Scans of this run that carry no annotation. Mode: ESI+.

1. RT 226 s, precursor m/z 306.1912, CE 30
strong (>30%): 52.2393 68.6420 82.5264 89.2453 113.0597 121.1159 126.3112 187.2500 195.3264

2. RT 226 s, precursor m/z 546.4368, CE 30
strong (>30%): 88.1119
medium (5-30%): 65.0410 87.1132 125.0973

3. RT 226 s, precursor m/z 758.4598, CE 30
strong (>30%): 184.0732
medium (5-30%): 575.3904
weak (<5%): 86.0964 184.0521 185.0772 351.1446 657.2590 696.3187 699.3833 758.4670

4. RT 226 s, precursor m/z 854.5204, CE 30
strong (>30%): 184.0733
weak (<5%): 104.1070 124.9998 185.0768 186.0762 216.1233 671.4321

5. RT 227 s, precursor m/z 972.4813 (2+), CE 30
strong (>30%): 581.2433 637.3071
medium (5-30%): 184.0737 212.5610 260.9045 357.3492 582.2453 638.3113 1188.3267 1257.2593

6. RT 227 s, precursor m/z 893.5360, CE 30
strong (>30%): 184.0732
weak (<5%): 104.1065 124.9998 185.0765 186.0780 711.4472 835.4455 848.5150

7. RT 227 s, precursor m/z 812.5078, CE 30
strong (>30%): 184.0731
weak (<5%): 86.0964 124.9991 184.1689 185.0769 331.8418 812.5156

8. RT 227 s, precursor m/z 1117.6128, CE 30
strong (>30%): 129.0788 133.0805 135.0450 481.3177 549.2831

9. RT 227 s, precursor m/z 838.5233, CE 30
strong (>30%): 184.0732
weak (<5%): 104.1068 125.0000 185.0770 186.0779 443.0486 655.4479 779.4279 820.5426 838.5273

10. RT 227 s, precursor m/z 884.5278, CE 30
strong (>30%): 184.0731
weak (<5%): 125.0000 185.0753 393.3482 884.5284

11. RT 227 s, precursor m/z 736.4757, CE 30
strong (>30%): 184.0731
weak (<5%): 86.0966 100.1121 104.1078 184.1676 185.0769 259.9921 553.3748 658.4113

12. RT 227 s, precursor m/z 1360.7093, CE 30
strong (>30%): 184.0736 265.3096 275.0235 886.8403

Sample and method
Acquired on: Thermo Orbitrap ID-X Tribrid
Run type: pooled QC
Method: positive mode lipidomics, C18
Sample: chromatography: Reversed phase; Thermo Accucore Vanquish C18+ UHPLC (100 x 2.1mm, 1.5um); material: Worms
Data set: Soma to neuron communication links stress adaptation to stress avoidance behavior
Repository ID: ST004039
